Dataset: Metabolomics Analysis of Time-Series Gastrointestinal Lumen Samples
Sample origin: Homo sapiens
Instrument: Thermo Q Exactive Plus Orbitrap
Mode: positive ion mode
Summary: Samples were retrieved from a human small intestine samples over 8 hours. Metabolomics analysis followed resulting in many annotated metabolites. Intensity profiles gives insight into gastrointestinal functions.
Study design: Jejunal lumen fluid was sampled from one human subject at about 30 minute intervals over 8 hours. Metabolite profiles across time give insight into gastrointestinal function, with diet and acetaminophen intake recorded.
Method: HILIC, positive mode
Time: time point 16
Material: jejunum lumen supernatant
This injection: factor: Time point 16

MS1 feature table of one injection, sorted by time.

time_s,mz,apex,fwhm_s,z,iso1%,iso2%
477,214.030,4.9e5,4,-,-,-
477,77.039,1.4e6,32,-,-,-
477,259.093,6.0e5,4,-,-,-
477,347.193,4.7e5,2,-,-,-
477,214.145,4.5e5,4,-,-,-
477,156.150,4.5e5,40,-,-,-
477,74.085,4.3e5,2,-,-,-
477,322.213,3.5e5,4,-,-,-
477,196.061,2.7e5,3,-,-,-
478,262.039,3.5e5,3,-,-,-
479,88.076,2.4e6,7,-,-,-
479,261.145,1.5e6,3,1,13,-
479,114.092,1.3e6,9,-,-,-
479,425.252,9.9e5,7,-,-,-
479,334.198,8.7e5,3,1,19,-
479,214.149,5.3e5,7,-,-,-
479,140.127,4.9e5,21,-,-,-
479,207.081,4.6e5,3,-,-,-
479,243.134,4.3e5,3,-,-,-
479,388.220,3.3e5,3,-,-,-
479,144.139,3.3e5,30,-,-,-
479,310.177,2.7e5,7,-,-,-
479,411.148,2.4e6,2,1,19,-
479,115.123,2.1e6,16,-,-,-
479,134.118,8.8e5,5,-,-,-
479,474.183,3.9e5,2,-,-,-
479,285.056,2.9e5,3,-,-,-
480,102.128,2.2e6,6,1,8,-
480,72.081,1.9e6,14,-,-,-
480,145.170,1.3e6,27,-,-,-
480,311.122,3.0e5,3,-,-,-
480,118.065,2.1e6,4,-,-,-
480,141.139,1.6e6,39,1,10,-
480,100.112,9.0e5,11,-,-,-
480,223.108,7.8e5,3,-,-,-
480,83.061,7.0e5,57,-,-,-
480,253.119,5.7e5,2,-,-,-
480,96.081,5.2e5,72,-,-,-
480,98.097,5.0e5,39,-,-,-
480,295.130,4.8e5,3,-,-,-
480,421.213,4.2e5,3,-,-,-
480,235.106,3.1e5,4,-,-,-
480,332.182,2.7e5,6,-,-,-
480,349.111,9.1e5,3,1,12,-
480,511.165,9.0e5,3,1,19,-
480,97.076,2.6e5,17,-,-,-
480,75.094,2.6e5,31,-,-,-
481,443.195,6.1e5,2,1,8,-
481,241.116,4.2e5,2,-,-,-
481,447.234,3.6e5,4,-,-,-
482,116.107,2.6e6,31,-,-,-
482,88.076,2.4e6,3,-,-,-
482,141.001,2.2e6,13,1,7,-
482,182.166,1.9e6,18,-,-,-
482,312.154,5.2e5,2,-,-,-
482,190.108,3.5e5,2,-,-,-
482,118.087,2.0e6,2,-,-,-
482,114.092,1.3e6,3,-,-,-
482,290.172,5.3e5,2,-,-,-
482,320.182,3.9e5,3,-,-,-
482,324.154,3.4e5,3,-,-,-
482,247.130,2.8e5,2,-,-,-
482,217.082,2.8e5,2,-,-,-
482,261.145,1.1e6,3,1,15,-
482,203.140,5.0e5,3,-,-,-
482,552.267,4.1e5,2,1,12,-
482,302.172,2.8e5,5,-,-,-
482,283.127,2.7e5,3,-,-,-
483,175.108,2.2e6,5,-,-,-
483,163.133,8.9e5,96,-,-,-
483,197.090,8.1e5,3,-,-,-
483,294.146,6.0e5,3,1,15,-
483,451.218,5.9e5,3,-,-,-
483,429.236,5.6e5,3,1,24,-
483,316.128,4.2e5,3,-,-,-
483,169.170,3.4e5,70,-,-,-
483,184.181,1.8e6,35,-,-,-
483,373.282,1.1e6,3,1,21,-
483,322.213,5.2e5,3,-,-,-
483,185.165,3.9e5,28,-,-,-
483,424.218,3.4e5,3,-,-,-
484,210.197,1.7e6,19,-,-,-
484,325.149,4.4e5,3,-,-,-
484,72.081,1.9e6,4,1,6,-
484,118.087,1.9e6,5,-,-,-
484,214.033,6.0e5,33,-,-,-
484,143.155,6.0e5,82,-,-,-
484,349.152,4.5e5,3,-,-,-
485,339.165,3.9e5,4,-,-,-
485,256.082,1.9e6,3,1,15,-
485,245.075,1.5e6,2,-,-,-
485,277.086,1.2e6,3,1,11,-
485,226.119,6.5e5,3,1,16,-
485,344.183,6.5e5,3,-,-,-
485,124.040,5.1e5,3,-,-,-
485,322.144,4.5e5,3,-,-,-
485,440.212,4.1e5,3,1,10,-
485,299.068,2.7e5,3,-,-,-
486,268.151,2.6e5,3,-,-,-
486,395.193,2.6e5,3,-,-,-
486,118.065,2.5e6,10,-,-,-
486,88.076,2.4e6,8,-,-,-
486,102.128,2.2e6,9,-,-,-
486,115.123,2.0e6,3,-,-,-
486,72.081,1.9e6,12,-,-,-
486,167.155,1.1e6,83,-,-,-
486,246.146,9.4e5,2,1,11,-
486,117.139,9.1e5,61,-,-,-
486,365.106,9.0e5,3,1,13,-
486,283.130,6.3e5,3,1,13,-
486,351.165,5.8e5,3,-,-,-
486,88.112,5.5e5,21,-,-,-
486,268.128,5.2e5,3,-,-,-
486,369.175,3.4e5,6,-,-,-
486,305.112,3.1e5,2,-,-,-
486,409.207,2.9e5,3,-,-,-
486,329.183,2.9e5,3,-,-,-
486,387.225,2.7e5,3,-,-,-
487,260.161,1.2e6,3,1,13,-
487,282.143,5.0e5,2,-,-,-
487,247.130,4.9e5,2,-,-,-
487,303.167,1.8e6,2,1,13,-
487,70.065,1.5e6,15,-,-,-
487,280.091,1.4e6,3,1,11,-
487,298.138,1.2e6,3,1,13,-
487,581.207,4.9e5,3,1,20,-
487,537.193,4.3e5,2,-,-,-
487,555.240,2.7e5,2,-,-,-
488,325.149,4.0e5,3,-,-,-
489,320.183,1.5e6,3,1,17,-
489,342.165,6.2e5,3,1,16,-
489,273.145,3.2e5,2,-,-,-
489,146.093,3.2e5,3,-,-,-
489,168.075,3.0e5,2,-,-,-
490,219.134,2.6e6,3,1,9,-
490,287.104,1.1e6,4,1,12,-
490,290.172,1.1e6,3,1,15,-
490,405.235,7.2e5,3,1,16,-
490,312.154,6.8e5,2,-,-,-
490,479.138,6.8e5,2,-,-,-
490,279.138,6.4e5,2,-,-,-
490,427.217,3.7e5,2,-,-,-
490,77.039,1.6e6,19,1,7,-
490,303.146,9.5e5,6,1,18,-
490,214.146,5.5e5,10,-,-,-
490,289.140,5.1e5,5,-,-,-
490,323.176,2.8e5,5,-,-,-
490,239.103,2.8e5,2,-,-,-
490,278.161,2.7e5,3,-,-,-
490,465.283,1.9e6,5,-,-,-
490,280.130,5.0e5,2,1,11,-
490,176.092,3.8e5,2,-,-,-
491,292.203,5.6e5,3,1,16,-
492,118.065,2.4e6,7,-,-,-
492,263.147,2.3e6,2,-,-,-
492,269.185,1.4e6,2,-,-,-
492,154.059,1.1e6,3,-,-,-
492,157.078,8.3e5,3,-,-,-
492,133.074,7.2e5,3,-,-,-
492,377.215,6.6e5,2,-,-,-
492,380.234,4.8e5,2,-,-,-
492,136.049,4.5e5,3,-,-,-
492,228.135,4.1e5,4,-,-,-
492,139.067,2.6e5,3,-,-,-
492,133.080,2.6e6,3,1,9,-
492,348.178,8.9e5,3,1,15,-
492,775.398,5.6e5,5,1,41,-
492,136.093,5.0e5,3,-,-,-
492,466.287,4.9e5,5,-,-,-
492,229.119,3.7e5,4,-,-,-
492,268.128,2.6e6,3,1,10,-
492,278.118,6.9e5,3,-,-,-
492,566.286,4.6e5,2,2,59,-
492,217.130,4.4e5,3,-,-,-
492,658.378,4.2e5,3,1,29,-
492,487.265,3.9e5,5,-,-,-
492,370.160,3.4e5,3,-,-,-
492,295.130,3.4e5,2,-,-,-
493,260.161,2.4e6,2,1,13,-
493,102.128,2.0e6,2,-,-,-
493,118.087,2.0e6,8,-,-,-
493,282.143,1.4e6,2,1,10,-
493,680.361,6.3e5,2,1,37,-
493,146.082,5.8e5,4,-,-,-
493,342.157,5.7e5,3,1,12,-
493,511.250,5.1e5,2,-,-,-
493,511.165,4.1e5,4,1,24,-
493,335.096,3.3e5,3,-,-,-
493,454.228,2.9e5,3,-,-,-
493,489.268,2.8e5,2,-,-,-
493,359.266,2.5e6,2,1,17,-
493,227.101,2.4e6,2,1,9,-
493,383.191,1.8e6,2,1,17,-
493,187.108,1.4e6,6,1,11,-
493,361.209,1.1e6,3,1,17,-
493,424.218,9.2e5,2,1,16,-
493,298.138,7.8e5,2,-,-,-
493,276.156,6.8e5,3,1,14,-
493,402.236,4.3e5,2,-,-,-
493,209.090,4.2e5,3,-,-,-
